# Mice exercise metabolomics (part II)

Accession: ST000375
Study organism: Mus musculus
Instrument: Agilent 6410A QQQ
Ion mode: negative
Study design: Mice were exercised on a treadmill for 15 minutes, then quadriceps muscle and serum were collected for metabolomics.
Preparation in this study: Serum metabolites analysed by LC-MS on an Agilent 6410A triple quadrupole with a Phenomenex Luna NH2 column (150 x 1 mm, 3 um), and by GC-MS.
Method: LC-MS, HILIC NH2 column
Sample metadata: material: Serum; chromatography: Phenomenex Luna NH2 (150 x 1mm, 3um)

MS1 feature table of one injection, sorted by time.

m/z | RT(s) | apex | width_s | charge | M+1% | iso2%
283.264 | 634 | 2.0e3 | 51 | - | - | -
60.017 | 634 | 1.7e3 | 63 | - | - | -
720.906 | 634 | 1.7e3 | 9 | - | - | -
395.051 | 634 | 1.5e3 | 15 | - | - | -
402.974 | 635 | 6.2e3 | 62 | - | - | -
827.454 | 635 | 3.5e3 | 21 | - | - | -
322.967 | 635 | 3.0e3 | 40 | - | - | -
358.996 | 635 | 2.0e3 | 37 | - | - | -
814.859 | 635 | 1.7e3 | 12 | - | - | -
552.863 | 635 | 1.6e3 | 10 | - | - | -
740.866 | 635 | 1.6e3 | 9 | - | - | -
788.828 | 635 | 1.5e3 | 10 | - | - | -
844.885 | 635 | 1.5e3 | 9 | - | - | -
542.853 | 635 | 1.4e3 | 21 | - | - | -
678.861 | 635 | 1.3e3 | 13 | - | - | -
690.895 | 636 | 3.4e3 | 36 | - | - | -
447.038 | 636 | 2.7e3 | 19 | - | - | -
439.015 | 636 | 2.5e3 | 29 | - | - | -
716.890 | 636 | 2.3e3 | 13 | - | - | -
522.998 | 636 | 2.2e3 | 34 | - | - | -
171.138 | 636 | 1.7e3 | 29 | - | - | -
854.862 | 636 | 1.6e3 | 11 | - | - | -
521.016 | 636 | 1.6e3 | 13 | - | - | -
856.861 | 636 | 1.6e3 | 17 | - | - | -
364.895 | 637 | 2.6e3 | 80 | - | - | -
666.907 | 637 | 2.3e3 | 10 | - | - | -
584.854 | 637 | 2.1e3 | 16 | - | - | -
798.878 | 637 | 1.8e3 | 8 | - | - | -
832.846 | 637 | 1.6e3 | 16 | - | - | -
329.987 | 637 | 1.5e3 | 15 | - | - | -
790.852 | 637 | 1.4e3 | 5 | - | - | -
682.843 | 637 | 1.4e3 | 7 | - | - | -
365.039 | 638 | 2.9e3 | 19 | - | - | -
283.038 | 638 | 2.3e3 | 16 | - | - | -
248.975 | 638 | 2.1e3 | 24 | - | - | -
902.881 | 638 | 1.8e3 | 6 | - | - | -
750.871 | 638 | 1.7e3 | 9 | - | - | -
340.988 | 638 | 1.7e3 | 28 | - | - | -
542.933 | 638 | 1.6e3 | 19 | - | - | -
768.860 | 638 | 1.4e3 | 29 | - | - | -
832.860 | 638 | 1.4e3 | 17 | - | - | -
445.985 | 638 | 1.3e3 | 33 | - | - | -
527.988 | 638 | 1.3e3 | 17 | - | - | -
471.022 | 638 | 1.3e3 | 29 | - | - | -
199.020 | 639 | 6.0e3 | 28 | - | - | -
796.930 | 639 | 3.1e3 | 9 | - | - | -
648.893 | 639 | 3.0e3 | 52 | - | - | -
566.894 | 639 | 2.9e3 | 62 | - | - | -
658.897 | 639 | 2.3e3 | 7 | - | - | -
552.031 | 639 | 2.2e3 | 50 | - | - | -
566.974 | 639 | 2.2e3 | 50 | - | - | -
238.967 | 639 | 1.9e3 | 25 | - | - | -
486.970 | 639 | 1.8e3 | 57 | - | - | -
560.893 | 639 | 1.6e3 | 23 | - | - | -
676.868 | 639 | 1.5e3 | 7 | - | - | -
718.859 | 639 | 1.5e3 | 8 | - | - | -
730.880 | 640 | 2.4e3 | 34 | - | - | -
87.009 | 640 | 2.1e3 | 38 | - | - | -
224.022 | 640 | 1.9e3 | 58 | - | - | -
798.889 | 640 | 1.9e3 | 19 | - | - | -
668.938 | 640 | 1.7e3 | 11 | - | - | -
662.915 | 640 | 1.6e3 | 11 | - | - | -
59.084 | 640 | 1.4e3 | 26 | - | - | -
552.942 | 641 | 3.3e3 | 40 | - | - | -
772.883 | 641 | 2.6e3 | 25 | - | - | -
455.011 | 641 | 2.4e3 | 46 | - | - | -
195.051 | 641 | 2.1e3 | 17 | - | - | -
772.984 | 641 | 1.9e3 | 43 | - | - | -
636.873 | 641 | 1.4e3 | 12 | - | - | -
788.847 | 641 | 1.3e3 | 7 | - | - | -
207.068 | 642 | 5.6e3 | 36 | - | - | -
484.976 | 642 | 4.9e3 | 59 | - | - | -
306.025 | 642 | 4.2e3 | 56 | - | - | -
715.029 | 642 | 3.9e3 | 45 | - | - | -
650.884 | 642 | 2.6e3 | 48 | - | - | -
754.919 | 642 | 2.6e3 | 23 | - | - | -
902.913 | 642 | 1.9e3 | 12 | - | - | -
878.892 | 642 | 1.8e3 | 18 | - | - | -
732.888 | 642 | 1.7e3 | 6 | - | - | -
776.836 | 642 | 1.3e3 | 13 | - | - | -
484.892 | 643 | 2.4e3 | 78 | - | - | -
592.928 | 643 | 2.3e3 | 15 | - | - | -
978.958 | 643 | 2.1e3 | 8 | - | - | -
217.034 | 643 | 1.9e3 | 11 | - | - | -
750.882 | 643 | 1.7e3 | 13 | - | - | -
806.870 | 643 | 1.5e3 | 13 | - | - | -
726.870 | 643 | 1.3e3 | 9 | - | - | -
632.948 | 644 | 5.6e3 | 23 | - | - | -
169.011 | 644 | 2.9e3 | 46 | - | - | -
291.006 | 644 | 2.8e3 | 50 | - | - | -
193.050 | 644 | 2.2e3 | 31 | - | - | -
692.882 | 644 | 2.2e3 | 7 | - | - | -
217.031 | 644 | 2.1e3 | 21 | - | - | -
412.724 | 644 | 1.5e3 | 18 | - | - | -
619.010 | 644 | 1.3e3 | 39 | - | - | -
844.919 | 645 | 2.3e3 | 16 | - | - | -
740.885 | 645 | 2.2e3 | 17 | - | - | -
552.862 | 645 | 1.9e3 | 30 | - | - | -
982.020 | 645 | 1.8e3 | 27 | - | - | -
522.988 | 645 | 1.8e3 | 10 | - | - | -
187.023 | 645 | 1.7e3 | 15 | - | - | -
698.889 | 645 | 1.5e3 | 12 | - | - | -
504.859 | 645 | 1.3e3 | 9 | - | - | -
632.941 | 646 | 6.0e3 | 45 | - | - | -
404.969 | 646 | 2.5e3 | 64 | - | - | -
576.908 | 646 | 2.4e3 | 23 | - | - | -
560.973 | 646 | 2.0e3 | 59 | - | - | -
802.916 | 646 | 1.8e3 | 9 | - | - | -
604.997 | 646 | 1.6e3 | 8 | - | - | -
868.881 | 646 | 1.5e3 | 9 | - | - | -
822.869 | 646 | 1.5e3 | 18 | - | - | -
814.867 | 646 | 1.3e3 | 10 | - | - | -
738.965 | 647 | 4.8e3 | 17 | - | - | -
373.009 | 647 | 3.8e3 | 55 | - | - | -
591.014 | 647 | 3.2e3 | 59 | - | - | -
537.011 | 647 | 1.7e3 | 47 | - | - | -
624.872 | 647 | 1.5e3 | 9 | - | - | -
576.993 | 647 | 1.5e3 | 19 | - | - | -
117.976 | 647 | 1.3e3 | 19 | - | - | -
710.878 | 647 | 1.3e3 | 12 | - | - | -
590.938 | 648 | 5.0e3 | 60 | - | - | -
714.936 | 648 | 4.6e3 | 34 | - | - | -
672.935 | 648 | 4.2e3 | 32 | - | - | -
592.921 | 648 | 2.3e3 | 13 | - | - | -
209.002 | 648 | 1.8e3 | 38 | - | - | -
806.977 | 648 | 1.7e3 | 14 | - | - | -
494.996 | 648 | 1.7e3 | 46 | - | - | -
428.020 | 649 | 1.8e3 | 64 | - | - | -
786.885 | 649 | 1.7e3 | 34 | - | - | -
551.949 | 649 | 1.7e3 | 11 | - | - | -
718.868 | 649 | 1.3e3 | 13 | - | - | -
802.925 | 650 | 2.4e3 | 10 | - | - | -
658.906 | 650 | 2.3e3 | 22 | - | - | -
600.961 | 650 | 1.8e3 | 38 | - | - | -
638.933 | 651 | 2.5e3 | 25 | - | - | -
756.876 | 651 | 1.6e3 | 9 | - | - | -
788.859 | 651 | 1.3e3 | 8 | - | - | -
739.998 | 651 | 1.3e3 | 20 | - | - | -
778.948 | 652 | 2.7e3 | 19 | - | - | -
668.894 | 652 | 1.5e3 | 8 | - | - | -
764.856 | 652 | 1.4e3 | 8 | - | - | -
780.868 | 652 | 1.4e3 | 19 | - | - | -
615.965 | 652 | 1.3e3 | 7 | - | - | -
724.876 | 653 | 1.6e3 | 11 | - | - | -
724.971 | 653 | 1.3e3 | 8 | - | - | -
696.971 | 654 | 4.4e3 | 32 | - | - | -
411.989 | 654 | 2.9e3 | 69 | - | - | -
387.945 | 654 | 1.3e3 | 60 | - | - | -
680.947 | 655 | 4.8e3 | 35 | - | - | -
478.971 | 655 | 2.1e3 | 65 | - | - | -
682.961 | 655 | 1.6e3 | 32 | - | - | -
568.886 | 655 | 1.5e3 | 4 | - | - | -
878.893 | 655 | 1.4e3 | 12 | - | - | -
762.937 | 656 | 3.3e3 | 22 | - | - | -
820.992 | 656 | 2.5e3 | 23 | - | - | -
329.987 | 656 | 2.3e3 | 30 | - | - | -
608.898 | 657 | 3.0e3 | 20 | - | - | -
412.996 | 657 | 2.1e3 | 75 | - | - | -
716.892 | 657 | 2.1e3 | 9 | - | - | -
868.861 | 657 | 1.3e3 | 15 | - | - | -
714.925 | 658 | 3.2e3 | 13 | - | - | -
754.913 | 658 | 2.2e3 | 18 | - | - | -
580.907 | 658 | 1.3e3 | 8 | - | - | -
508.937 | 659 | 5.3e3 | 78 | - | - | -
388.941 | 659 | 4.1e3 | 82 | - | - | -
656.905 | 659 | 4.0e3 | 31 | - | - | -
99.006 | 659 | 3.4e3 | 113 | - | - | -
720.929 | 659 | 2.6e3 | 32 | - | - | -
493.991 | 659 | 2.4e3 | 59 | - | - | -
575.993 | 659 | 2.2e3 | 56 | - | - | -
772.883 | 659 | 1.8e3 | 6 | - | - | -
682.856 | 659 | 1.5e3 | 19 | - | - | -
346.018 | 661 | 2.6e3 | 62 | 1 | 38 | -
396.970 | 661 | 2.4e3 | 74 | - | - | -
704.903 | 661 | 2.1e3 | 14 | - | - | -
798.872 | 661 | 1.3e3 | 22 | - | - | -
692.878 | 662 | 1.8e3 | 23 | - | - | -
238.965 | 662 | 1.6e3 | 49 | - | - | -
698.876 | 662 | 1.4e3 | 23 | - | - | -
780.852 | 662 | 1.3e3 | 16 | - | - | -
672.928 | 663 | 3.0e3 | 16 | - | - | -
744.886 | 663 | 1.6e3 | 31 | - | - | -
533.983 | 663 | 1.3e3 | 27 | - | - | -
173.103 | 664 | 3.6e3 | 50 | - | - | -
510.932 | 664 | 2.4e3 | 66 | - | - | -
568.888 | 664 | 1.7e3 | 16 | - | - | -
330.994 | 665 | 2.4e3 | 70 | - | - | -
796.900 | 665 | 1.7e3 | 10 | - | - | -
657.993 | 665 | 1.3e3 | 19 | - | - | -
826.866 | 665 | 1.3e3 | 13 | - | - | -
386.856 | 665 | 1.3e3 | 18 | - | - | -
598.950 | 666 | 5.6e3 | 60 | - | - | -
470.941 | 666 | 3.2e3 | 41 | - | - | -
322.967 | 666 | 2.6e3 | 38 | - | - | -
518.961 | 666 | 1.8e3 | 59 | - | - | -
692.895 | 666 | 1.6e3 | 9 | - | - | -
574.905 | 667 | 4.2e3 | 70 | - | - | -
584.937 | 667 | 2.0e3 | 26 | - | - | -
844.896 | 667 | 1.7e3 | 7 | - | - | -
638.928 | 668 | 3.0e3 | 7 | - | - | -
